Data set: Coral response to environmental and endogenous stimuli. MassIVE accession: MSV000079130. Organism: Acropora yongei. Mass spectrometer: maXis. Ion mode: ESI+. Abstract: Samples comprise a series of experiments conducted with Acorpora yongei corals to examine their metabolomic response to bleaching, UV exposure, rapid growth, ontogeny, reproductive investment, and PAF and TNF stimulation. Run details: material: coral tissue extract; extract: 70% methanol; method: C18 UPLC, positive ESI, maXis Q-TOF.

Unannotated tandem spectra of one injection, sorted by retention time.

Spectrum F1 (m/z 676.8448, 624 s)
336.924 | 100
404.909 | 53
226.954 | 35
265.975 | 25
200.951 | 24
472.902 | 22
651.844 | 22
158.962 | 22
540.896 | 19
472.910 | 18
430.913 | 18
436.944 | 17
362.929 | 15
625.864 | 15
406.907 | 14
473.898 | 14
332.912 | 13
544.988 | 13
488.870 | 12
607.481 | 12
242.926 | 12
286.959 | 12

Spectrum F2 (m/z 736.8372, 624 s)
226.951 | 100
498.887 | 64
362.930 | 42
200.948 | 36
430.920 | 32
702.858 | 26
129.989 | 23
556.792 | 21
702.921 | 21
734.585 | 21
406.951 | 20
671.387 | 20
464.874 | 20
462.858 | 19
734.482 | 19
286.908 | 18
396.909 | 18
566.893 | 18
336.929 | 18
463.883 | 17
636.875 | 17
227.953 | 16

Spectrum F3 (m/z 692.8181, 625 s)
226.949 | 100
216.921 | 53
336.929 | 52
352.897 | 33
353.921 | 30
270.976 | 24
354.156 | 23
420.890 | 23
265.961 | 21
279.188 | 20
599.884 | 20
362.938 | 20
406.257 | 19
227.951 | 17
680.831 | 17
226.998 | 17
321.183 | 17
200.954 | 16
404.917 | 16
520.257 | 16
624.451 | 16
300.913 | 15

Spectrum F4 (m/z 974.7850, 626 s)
430.911 | 100
498.901 | 68
362.923 | 59
566.890 | 55
226.950 | 50
702.862 | 43
158.965 | 39
634.881 | 30
568.898 | 25
431.914 | 20
265.977 | 18
770.875 | 17
635.868 | 17
714.914 | 16
567.895 | 16
609.878 | 16
772.895 | 16
363.036 | 15
379.908 | 15
954.823 | 15
657.140 | 15
428.376 | 14

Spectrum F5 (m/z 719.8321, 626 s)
226.953 | 100
158.966 | 47
362.927 | 36
106.950 | 35
447.902 | 27
430.930 | 26
311.928 | 25
379.926 | 24
446.894 | 21
242.945 | 21
179.071 | 20
216.945 | 20
378.920 | 20
380.902 | 20
336.938 | 19
427.886 | 18
129.991 | 18
649.454 | 16
242.923 | 16
378.954 | 16
380.964 | 16
431.928 | 16

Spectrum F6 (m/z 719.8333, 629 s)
226.949 | 100
310.928 | 26
311.932 | 25
243.938 | 22
242.923 | 21
444.888 | 21
336.928 | 18
311.988 | 17
187.068 | 17
362.931 | 17
446.899 | 17
378.923 | 16
400.227 | 16
265.961 | 16
447.899 | 15
452.358 | 15
294.932 | 15
378.962 | 15
230.931 | 15
263.154 | 15
379.908 | 15
379.931 | 15

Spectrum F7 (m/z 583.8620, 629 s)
226.951 | 100
158.967 | 50
107.969 | 25
352.840 | 22
173.014 | 21
200.947 | 19
271.153 | 19
243.967 | 19
133.086 | 19
134.996 | 18
205.045 | 18
243.939 | 17
90.978 | 17
202.998 | 17
254.278 | 17
279.125 | 17
242.914 | 16
515.276 | 16
359.880 | 16
581.456 | 15
362.925 | 14
259.917 | 14

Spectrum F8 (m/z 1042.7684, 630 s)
566.889 | 100
430.911 | 68
226.950 | 60
634.874 | 56
702.867 | 49
362.923 | 45
498.895 | 27
265.963 | 26
770.848 | 23
158.966 | 20
906.839 | 20
265.993 | 18
294.936 | 18
227.959 | 18
588.805 | 16
378.895 | 16
567.892 | 15
270.969 | 14
432.917 | 13
499.910 | 13
461.071 | 13
704.916 | 13

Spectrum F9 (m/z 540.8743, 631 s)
200.952 | 100
158.966 | 22
392.394 | 21
129.988 | 17
391.204 | 16
405.230 | 16
198.958 | 14
135.005 | 14
132.984 | 13
181.159 | 13
197.972 | 12
339.151 | 12
362.921 | 12
225.980 | 11
408.880 | 11
150.122 | 11
152.949 | 11
201.958 | 11
339.286 | 11
111.044 | 11
226.948 | 11
265.964 | 10

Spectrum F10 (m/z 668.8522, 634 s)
226.954 | 100
362.926 | 44
430.910 | 39
396.896 | 29
404.917 | 28
462.887 | 18
261.024 | 17
336.929 | 17
158.965 | 17
328.969 | 16
150.132 | 16
634.866 | 16
250.191 | 16
437.205 | 16
532.933 | 16
295.209 | 15
256.941 | 15
499.959 | 15
568.887 | 15
362.098 | 14
498.906 | 14
466.213 | 14

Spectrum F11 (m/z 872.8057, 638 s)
226.950 | 100
430.917 | 48
158.965 | 34
362.924 | 29
431.913 | 21
634.844 | 19
598.848 | 18
363.925 | 16
737.388 | 16
636.435 | 15
719.838 | 15
673.902 | 15
498.885 | 14
601.204 | 14
803.472 | 14
486.972 | 14
666.846 | 14
600.858 | 13
611.924 | 13
667.842 | 13
702.885 | 13
329.140 | 13

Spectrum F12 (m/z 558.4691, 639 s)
226.953 | 100
158.963 | 39
216.918 | 36
218.918 | 28
353.094 | 26
170.962 | 25
305.258 | 24
215.108 | 23
217.937 | 23
215.876 | 22
336.934 | 22
90.978 | 22
298.908 | 22
200.951 | 21
290.158 | 21
421.230 | 20
285.097 | 19
130.003 | 19
202.961 | 19
357.131 | 19
378.830 | 19
541.223 | 19

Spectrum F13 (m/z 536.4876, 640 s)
262.250 | 100
280.260 | 31
263.257 | 18
129.985 | 8
158.961 | 6
256.257 | 6
264.258 | 5
265.961 | 5
281.273 | 5
322.305 | 5
105.068 | 4
174.945 | 4
268.269 | 4
239.122 | 4
94.065 | 4
385.094 | 4
93.071 | 4
217.207 | 4
223.979 | 4
147.113 | 4
245.231 | 4
283.271 | 4

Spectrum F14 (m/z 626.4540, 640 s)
558.482 | 100
559.488 | 27
216.922 | 20
226.950 | 16
200.951 | 14
158.966 | 10
560.496 | 8
623.390 | 7
624.457 | 7
298.920 | 7
593.341 | 7
362.920 | 7
404.923 | 6
270.965 | 6
294.938 | 6
585.451 | 6
624.628 | 6
218.927 | 5
352.910 | 5
412.864 | 5
353.919 | 5
277.132 | 5

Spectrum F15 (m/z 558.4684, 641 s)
226.948 | 100
158.965 | 81
216.924 | 62
298.918 | 56
200.950 | 54
218.920 | 47
177.046 | 36
233.076 | 34
177.121 | 33
285.016 | 31
321.261 | 27
218.071 | 25
285.951 | 25
357.158 | 24
227.129 | 23
176.065 | 22
249.109 | 22
270.972 | 22
277.954 | 22
282.101 | 22
265.775 | 21
339.223 | 21

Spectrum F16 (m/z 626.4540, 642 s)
558.481 | 100
559.486 | 34
226.948 | 31
216.924 | 15
560.489 | 11
135.003 | 9
624.621 | 9
624.448 | 9
218.923 | 8
353.927 | 8
200.951 | 8
558.411 | 7
581.462 | 6
623.375 | 6
265.188 | 6
422.884 | 6
202.952 | 6
523.574 | 6
558.588 | 6
158.964 | 6
434.317 | 6
558.623 | 6

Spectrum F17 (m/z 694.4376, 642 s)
226.948 | 100
558.483 | 88
559.489 | 75
362.925 | 32
352.897 | 32
420.896 | 29
216.928 | 28
158.963 | 24
227.951 | 23
430.915 | 21
215.954 | 17
233.828 | 17
692.451 | 17
691.497 | 16
254.989 | 16
442.375 | 16
515.879 | 16
395.885 | 15
90.972 | 15
285.928 | 15
431.357 | 15
247.059 | 15

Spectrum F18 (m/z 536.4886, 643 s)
262.251 | 100
250.254 | 17
280.261 | 17
158.961 | 16
243.938 | 16
226.955 | 15
129.987 | 14
200.950 | 13
263.253 | 13
198.960 | 11
135.116 | 11
169.042 | 10
279.168 | 10
335.207 | 10
245.224 | 10
265.189 | 10
189.158 | 10
197.973 | 10
319.122 | 9
534.350 | 9
256.262 | 9
307.148 | 9

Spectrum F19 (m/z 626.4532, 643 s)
558.483 | 100
226.949 | 53
559.487 | 40
336.933 | 34
216.923 | 33
200.950 | 29
362.931 | 28
624.474 | 22
204.068 | 22
502.869 | 22
623.451 | 20
265.967 | 20
268.932 | 17
623.297 | 17
443.918 | 16
284.906 | 16
294.960 | 16
624.565 | 16
321.244 | 15
195.030 | 15
231.167 | 15
217.933 | 14

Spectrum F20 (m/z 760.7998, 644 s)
226.951 | 100
352.895 | 45
216.925 | 30
158.961 | 28
378.915 | 26
472.902 | 26
294.937 | 23
362.924 | 22
227.962 | 22
265.962 | 21
218.916 | 20
200.950 | 19
420.881 | 19
540.881 | 18
354.892 | 17
422.884 | 14
430.911 | 14
490.892 | 14
336.933 | 13
284.914 | 13
591.362 | 13
273.175 | 12

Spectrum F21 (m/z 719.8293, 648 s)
226.952 | 100
265.958 | 22
378.921 | 21
404.919 | 19
362.923 | 18
379.904 | 18
243.943 | 18
200.952 | 17
653.336 | 16
472.910 | 14
585.365 | 13
227.962 | 12
673.883 | 12
228.953 | 12
321.056 | 12
651.440 | 12
401.957 | 11
107.965 | 11
242.934 | 10
385.261 | 10
430.922 | 10
294.934 | 10

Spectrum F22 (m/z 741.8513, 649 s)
226.950 | 100
336.928 | 62
200.950 | 55
265.963 | 50
401.933 | 41
158.963 | 36
362.930 | 31
294.943 | 26
311.932 | 25
472.898 | 19
333.948 | 19
379.935 | 17
378.902 | 16
404.912 | 16
271.980 | 15
573.875 | 15
386.239 | 14
469.918 | 14
539.405 | 14
485.248 | 14
572.821 | 12
129.981 | 12

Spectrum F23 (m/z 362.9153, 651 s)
158.964 | 100
90.976 | 77
240.058 | 28
232.057 | 21
226.951 | 16
160.973 | 15
224.133 | 15
231.068 | 15
229.097 | 14
265.093 | 14
184.205 | 12
212.046 | 12
361.234 | 12
159.964 | 12
226.244 | 11
233.054 | 11
230.056 | 11
208.856 | 10
334.208 | 7
357.186 | 7
162.027 | 7
161.926 | 7

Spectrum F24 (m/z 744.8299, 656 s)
226.953 | 100
472.900 | 94
336.925 | 54
265.958 | 42
362.929 | 34
404.917 | 33
402.947 | 31
540.884 | 27
401.930 | 24
242.930 | 22
673.866 | 20
294.927 | 20
432.931 | 19
469.920 | 19
352.896 | 19
381.298 | 19
470.928 | 18
742.545 | 18
270.975 | 18
583.874 | 18
703.889 | 18
135.006 | 17

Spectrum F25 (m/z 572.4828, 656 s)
226.954 | 100
129.990 | 50
200.958 | 49
107.967 | 44
217.089 | 44
239.980 | 40
487.310 | 40
90.978 | 38
158.966 | 38
216.913 | 38
106.952 | 37
199.973 | 37
504.183 | 36
379.912 | 34
336.919 | 34
228.958 | 33
294.937 | 32
167.002 | 29
311.254 | 28
565.231 | 27
158.949 | 26
351.178 | 25

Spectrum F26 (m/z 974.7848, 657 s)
566.891 | 100
430.917 | 76
226.952 | 64
498.907 | 59
362.927 | 51
634.875 | 36
294.953 | 24
770.847 | 24
158.965 | 21
499.899 | 20
635.901 | 18
838.825 | 17
200.954 | 17
265.959 | 16
90.993 | 15
474.962 | 15
493.269 | 15
613.147 | 15
500.910 | 14
762.877 | 14
294.930 | 14
306.896 | 13

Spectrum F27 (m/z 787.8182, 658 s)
226.951 | 100
362.929 | 41
311.931 | 40
336.927 | 37
447.900 | 35
158.967 | 34
430.910 | 32
294.939 | 29
242.920 | 28
378.916 | 26
540.893 | 23
446.897 | 21
243.948 | 21
472.900 | 17
566.875 | 17
404.916 | 16
514.902 | 16
363.933 | 16
379.918 | 16
583.883 | 15
474.928 | 15
90.978 | 14

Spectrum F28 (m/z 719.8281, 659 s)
226.951 | 100
243.940 | 29
242.927 | 24
378.903 | 23
379.911 | 22
608.884 | 21
265.963 | 19
362.922 | 18
601.848 | 17
388.838 | 16
175.958 | 15
430.919 | 15
179.103 | 15
404.902 | 14
716.488 | 14
717.554 | 14
200.952 | 14
472.912 | 14
311.920 | 14
420.881 | 14
106.956 | 13
174.940 | 13

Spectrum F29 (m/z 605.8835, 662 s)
200.952 | 100
226.952 | 69
265.961 | 67
129.987 | 36
227.957 | 29
336.926 | 23
243.942 | 20
378.918 | 19
375.937 | 18
353.107 | 18
431.328 | 17
242.924 | 17
90.974 | 16
281.957 | 16
158.963 | 15
311.211 | 15
197.971 | 15
442.401 | 15
376.999 | 14
452.347 | 13
216.923 | 13
107.964 | 13

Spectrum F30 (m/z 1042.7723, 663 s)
566.889 | 100
430.912 | 70
634.882 | 47
226.950 | 45
702.867 | 39
158.968 | 30
106.949 | 20
362.924 | 18
781.341 | 18
433.970 | 17
243.940 | 17
227.952 | 17
242.926 | 16
622.438 | 16
431.920 | 16
539.921 | 15
218.954 | 15
703.875 | 15
770.849 | 15
294.938 | 14
770.990 | 14
499.967 | 14

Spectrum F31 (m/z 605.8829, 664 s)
200.951 | 100
265.961 | 79
129.991 | 36
336.930 | 23
513.230 | 21
226.950 | 20
106.949 | 19
207.150 | 18
326.893 | 17
430.932 | 17
603.449 | 16
158.962 | 15
239.048 | 15
365.233 | 14
379.899 | 14
603.401 | 14
163.148 | 13
225.119 | 13
409.991 | 13
281.169 | 13
452.352 | 13
132.985 | 13

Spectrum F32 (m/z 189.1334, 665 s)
149.118 | 100
134.097 | 61
174.114 | 35
148.113 | 33
173.111 | 22
135.103 | 20
120.083 | 19
128.965 | 19
176.095 | 19
117.056 | 17
149.146 | 15
158.099 | 14
150.125 | 14
145.093 | 13
119.083 | 5

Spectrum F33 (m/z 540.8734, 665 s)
200.951 | 100
226.951 | 38
336.929 | 34
268.939 | 27
265.958 | 25
129.987 | 24
266.962 | 22
271.042 | 17
200.988 | 16
326.060 | 15
268.848 | 14
363.939 | 14
412.276 | 13
158.967 | 13
258.910 | 12
317.202 | 12
379.923 | 12
502.888 | 12
299.307 | 11
338.935 | 11
243.942 | 10
333.952 | 10

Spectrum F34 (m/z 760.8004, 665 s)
226.952 | 100
404.917 | 34
200.952 | 27
420.888 | 22
266.971 | 21
614.866 | 21
354.901 | 20
352.893 | 19
703.619 | 19
461.209 | 18
422.888 | 17
297.022 | 16
411.178 | 16
494.183 | 16
158.965 | 16
265.959 | 16
365.185 | 16
524.848 | 16
250.166 | 15
608.900 | 15
270.983 | 15
430.915 | 15

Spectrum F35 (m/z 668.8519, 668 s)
226.950 | 100
430.916 | 82
362.926 | 74
294.940 | 39
158.966 | 36
498.899 | 27
465.211 | 24
566.908 | 20
326.907 | 19
261.187 | 18
394.943 | 18
566.893 | 18
397.228 | 17
568.881 | 17
243.951 | 17
326.026 | 17
309.163 | 16
230.927 | 16
601.177 | 16
465.314 | 15
634.885 | 15
666.536 | 15

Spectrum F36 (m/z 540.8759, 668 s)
200.952 | 100
264.266 | 68
252.266 | 30
265.272 | 20
158.966 | 18
226.955 | 16
256.267 | 13
434.893 | 13
129.990 | 12
254.277 | 12
272.917 | 12
283.295 | 12
111.115 | 11
136.006 | 11
197.967 | 11
253.041 | 11
266.986 | 11
266.281 | 11
309.034 | 10
109.098 | 10
481.281 | 10
219.098 | 9

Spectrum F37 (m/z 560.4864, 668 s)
226.949 | 100
218.917 | 90
558.305 | 64
158.964 | 60
298.927 | 53
357.202 | 53
357.151 | 52
208.946 | 51
537.292 | 49
200.946 | 47
531.165 | 46
311.136 | 43
520.264 | 41
270.972 | 40
557.475 | 39
443.162 | 38
523.223 | 37
393.303 | 36
471.413 | 36
531.422 | 36
299.126 | 35
359.889 | 34

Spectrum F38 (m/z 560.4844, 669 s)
226.954 | 100
352.901 | 53
200.954 | 39
270.986 | 31
485.164 | 27
206.115 | 27
249.160 | 27
293.189 | 26
217.946 | 25
230.929 | 25
218.919 | 24
357.130 | 24
285.130 | 23
216.919 | 22
254.104 | 22
499.355 | 22
451.300 | 22
218.043 | 22
234.127 | 22
158.963 | 21
298.912 | 21
335.172 | 20

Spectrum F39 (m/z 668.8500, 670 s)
226.950 | 100
430.915 | 63
294.938 | 37
362.925 | 36
498.904 | 33
158.967 | 27
200.948 | 22
270.983 | 20
279.125 | 19
396.878 | 19
566.886 | 19
176.976 | 18
403.187 | 17
561.541 | 17
634.875 | 17
642.913 | 17
563.325 | 17
363.937 | 16
388.960 | 16
446.906 | 16
533.220 | 16
310.917 | 15

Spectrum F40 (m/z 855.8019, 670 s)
226.951 | 100
265.966 | 30
430.904 | 25
378.904 | 22
447.901 | 18
515.905 | 17
193.093 | 17
158.974 | 16
488.832 | 16
362.934 | 14
401.940 | 14
243.945 | 14
311.932 | 14
514.887 | 14
566.882 | 14
556.863 | 13
174.935 | 13
448.893 | 13
666.843 | 13
336.919 | 13
294.933 | 12
379.925 | 12

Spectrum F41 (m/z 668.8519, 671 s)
226.950 | 100
362.930 | 51
430.913 | 49
498.910 | 23
394.890 | 22
158.968 | 19
566.896 | 17
634.877 | 17
265.966 | 15
354.911 | 14
309.204 | 13
504.877 | 13
434.274 | 12
465.236 | 12
243.945 | 12
420.888 | 12
295.950 | 11
568.885 | 11
603.242 | 11
227.956 | 10
280.164 | 10
394.961 | 10

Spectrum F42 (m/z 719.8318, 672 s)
226.952 | 100
294.932 | 35
378.909 | 31
243.943 | 26
447.912 | 22
362.931 | 21
200.949 | 19
419.060 | 19
379.915 | 17
260.938 | 17
242.952 | 16
123.090 | 15
310.980 | 15
439.777 | 15
275.159 | 15
265.962 | 15
201.111 | 14
352.903 | 14
197.971 | 14
310.913 | 14
404.906 | 14
443.923 | 14

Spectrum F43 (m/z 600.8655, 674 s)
226.950 | 100
158.963 | 29
430.914 | 22
362.926 | 18
200.956 | 13
498.910 | 13
226.913 | 12
329.066 | 11
131.986 | 11
365.213 | 10
294.940 | 10
159.968 | 10
265.968 | 9
503.881 | 9
326.889 | 9
216.917 | 8
568.852 | 8
431.913 | 8
495.393 | 8
498.880 | 7
298.916 | 7
399.874 | 7

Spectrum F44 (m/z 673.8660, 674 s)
226.949 | 100
200.952 | 98
265.959 | 71
158.968 | 44
336.930 | 35
430.916 | 28
228.960 | 20
404.910 | 19
345.271 | 17
401.943 | 17
227.948 | 17
449.380 | 16
310.929 | 16
472.905 | 15
224.098 | 15
417.324 | 15
671.936 | 15
129.993 | 15
197.975 | 15
129.977 | 13
362.923 | 13
106.953 | 13

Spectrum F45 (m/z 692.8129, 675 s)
226.950 | 100
218.918 | 42
200.949 | 37
158.965 | 33
227.957 | 31
284.911 | 31
216.923 | 31
421.910 | 30
265.958 | 27
90.974 | 23
627.277 | 22
263.131 | 21
362.926 | 20
353.029 | 20
270.984 | 18
175.946 | 17
690.520 | 16
472.926 | 16
336.931 | 15
353.055 | 15
474.867 | 15
404.920 | 15

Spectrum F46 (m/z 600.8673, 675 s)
226.951 | 100
362.920 | 62
430.913 | 24
294.931 | 21
158.962 | 17
363.932 | 17
498.910 | 16
200.953 | 15
543.496 | 14
396.887 | 14
227.955 | 13
276.920 | 12
163.109 | 12
122.054 | 12
397.105 | 11
495.385 | 11
566.900 | 11
394.878 | 11
336.929 | 10
531.371 | 10
304.253 | 10
159.978 | 9

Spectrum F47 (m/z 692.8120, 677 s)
226.953 | 100
336.926 | 62
354.903 | 30
216.923 | 30
200.955 | 29
353.902 | 26
362.929 | 26
447.925 | 24
158.965 | 22
355.031 | 21
352.888 | 21
406.944 | 20
421.904 | 20
284.906 | 20
619.312 | 20
405.925 | 19
236.178 | 19
463.885 | 19
294.944 | 18
353.061 | 18
608.876 | 18
338.932 | 18

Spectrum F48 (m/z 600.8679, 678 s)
226.952 | 100
430.916 | 82
362.923 | 41
566.910 | 26
158.963 | 26
379.036 | 21
498.898 | 21
364.929 | 16
294.941 | 15
338.115 | 15
333.211 | 14
462.860 | 13
598.388 | 13
276.935 | 12
433.329 | 12
540.969 | 12
327.914 | 12
396.109 | 11
570.856 | 11
268.959 | 11
463.186 | 11
333.956 | 11

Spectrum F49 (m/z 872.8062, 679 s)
226.949 | 100
498.900 | 35
362.926 | 32
702.863 | 27
430.916 | 26
566.862 | 25
158.963 | 22
431.935 | 22
668.843 | 21
378.906 | 20
227.943 | 18
267.989 | 17
242.929 | 17
393.292 | 16
665.875 | 16
396.936 | 16
634.917 | 16
666.892 | 16
869.622 | 16
129.982 | 15
367.053 | 15
636.900 | 15

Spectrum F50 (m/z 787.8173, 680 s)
226.951 | 100
430.921 | 61
242.924 | 38
311.931 | 34
447.900 | 33
378.917 | 32
362.929 | 24
265.960 | 24
379.913 | 23
602.830 | 22
650.869 | 20
249.166 | 19
556.856 | 19
266.965 | 19
431.924 | 19
424.849 | 18
228.970 | 18
227.959 | 17
676.855 | 17
401.937 | 17
540.877 | 17
294.946 | 16

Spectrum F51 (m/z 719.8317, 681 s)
226.950 | 100
200.951 | 36
242.928 | 36
265.965 | 32
336.920 | 31
158.964 | 30
362.925 | 27
378.910 | 24
430.923 | 24
498.907 | 20
310.932 | 19
243.934 | 18
380.959 | 16
469.946 | 16
129.993 | 15
174.935 | 15
379.915 | 15
107.973 | 14
585.503 | 14
354.891 | 14
449.125 | 14
177.090 | 14

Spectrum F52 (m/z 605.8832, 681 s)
200.951 | 100
226.952 | 38
265.961 | 33
158.966 | 32
266.966 | 22
336.928 | 18
197.967 | 16
281.177 | 11
378.913 | 11
129.986 | 11
411.347 | 11
603.387 | 10
335.252 | 9
294.182 | 9
603.537 | 9
352.907 | 9
404.930 | 9
130.989 | 9
478.293 | 9
502.865 | 9
515.412 | 9
200.888 | 8

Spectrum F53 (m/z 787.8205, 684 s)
226.952 | 100
265.967 | 33
447.903 | 32
362.926 | 32
378.911 | 27
446.896 | 26
242.923 | 21
107.966 | 18
310.935 | 18
379.918 | 18
437.073 | 18
158.968 | 17
363.695 | 17
243.945 | 16
719.309 | 16
197.971 | 16
446.923 | 15
242.957 | 15
431.913 | 15
498.906 | 15
227.954 | 14
336.932 | 14

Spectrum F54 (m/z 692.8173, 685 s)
226.951 | 100
352.896 | 43
218.921 | 26
158.965 | 21
200.949 | 19
286.905 | 18
689.516 | 17
160.967 | 16
336.921 | 16
216.919 | 15
227.949 | 14
379.906 | 14
284.908 | 13
311.106 | 13
265.964 | 13
198.977 | 12
366.147 | 12
437.184 | 12
337.931 | 12
540.889 | 12
404.909 | 12
638.804 | 12

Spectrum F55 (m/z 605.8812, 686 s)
200.951 | 100
226.951 | 62
265.965 | 53
336.924 | 38
129.985 | 26
452.360 | 23
551.507 | 16
106.949 | 15
311.921 | 15
162.998 | 14
242.929 | 14
446.913 | 14
174.940 | 13
489.460 | 12
323.162 | 12
350.961 | 12
158.963 | 11
197.972 | 11
413.776 | 11
227.952 | 11
430.911 | 11
471.334 | 11

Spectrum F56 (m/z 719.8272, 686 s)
226.950 | 100
243.942 | 25
401.945 | 24
158.963 | 22
311.929 | 22
242.925 | 20
375.937 | 18
455.256 | 17
310.906 | 16
315.166 | 16
310.001 | 16
362.924 | 16
229.081 | 15
599.711 | 15
193.087 | 15
265.960 | 15
283.078 | 15
294.943 | 14
446.892 | 14
244.987 | 14
175.955 | 13
272.987 | 13

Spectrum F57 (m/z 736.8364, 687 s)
226.950 | 100
430.913 | 53
362.928 | 49
158.964 | 26
702.871 | 18
498.893 | 17
566.900 | 15
634.875 | 14
242.936 | 13
401.960 | 12
502.888 | 11
281.935 | 11
635.871 | 11
641.142 | 10
567.908 | 10
622.166 | 10
561.876 | 10
552.953 | 9
676.860 | 9
328.912 | 9
551.966 | 9
364.938 | 9

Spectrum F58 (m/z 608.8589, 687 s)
200.952 | 100
226.950 | 59
336.932 | 23
129.989 | 22
197.975 | 22
270.985 | 21
202.992 | 21
135.002 | 20
378.905 | 20
265.963 | 18
294.941 | 14
452.356 | 14
201.961 | 13
244.978 | 13
408.901 | 12
457.362 | 12
337.927 | 12
607.153 | 12
362.934 | 11
176.933 | 11
317.102 | 11
202.953 | 11

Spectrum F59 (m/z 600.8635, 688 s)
226.950 | 100
430.915 | 46
362.928 | 45
158.967 | 40
566.886 | 16
294.937 | 12
227.956 | 12
424.049 | 11
498.892 | 11
502.897 | 11
270.969 | 11
200.952 | 11
463.185 | 11
581.091 | 11
598.616 | 10
363.916 | 10
366.898 | 10
394.887 | 10
534.475 | 10
597.574 | 10
397.123 | 10
437.165 | 9

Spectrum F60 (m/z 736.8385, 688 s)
226.949 | 100
430.913 | 85
702.862 | 36
362.931 | 33
634.867 | 31
259.926 | 24
158.965 | 21
566.881 | 20
601.882 | 20
379.248 | 17
422.857 | 17
704.896 | 17
394.897 | 16
436.840 | 15
431.908 | 15
601.521 | 15
151.121 | 15
356.151 | 15
567.893 | 15
336.931 | 14
339.136 | 14
242.917 | 14

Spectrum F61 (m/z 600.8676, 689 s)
226.950 | 100
430.914 | 39
362.923 | 32
158.964 | 24
598.393 | 14
216.921 | 11
277.942 | 11
498.906 | 10
90.976 | 10
268.939 | 10
301.127 | 10
363.061 | 10
227.949 | 10
294.944 | 9
431.918 | 9
463.026 | 9
499.888 | 9
328.937 | 9
336.944 | 8
598.635 | 8
326.899 | 8
394.888 | 8

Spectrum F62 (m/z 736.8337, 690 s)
226.952 | 100
430.915 | 50
362.926 | 35
158.962 | 29
566.898 | 25
498.893 | 23
294.938 | 22
265.961 | 21
702.873 | 19
530.864 | 18
634.879 | 16
702.404 | 16
313.107 | 15
499.891 | 15
635.877 | 14
404.906 | 14
243.945 | 13
431.921 | 13
200.956 | 13
270.972 | 12
596.869 | 12
556.876 | 12

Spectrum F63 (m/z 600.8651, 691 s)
226.949 | 100
430.912 | 71
362.923 | 43
158.964 | 38
294.936 | 33
498.897 | 24
598.406 | 22
242.929 | 19
243.938 | 15
489.319 | 14
342.372 | 14
394.901 | 13
535.174 | 13
599.210 | 13
295.938 | 12
352.907 | 11
566.882 | 11
336.926 | 11
431.925 | 11
434.514 | 11
434.883 | 11
528.437 | 11
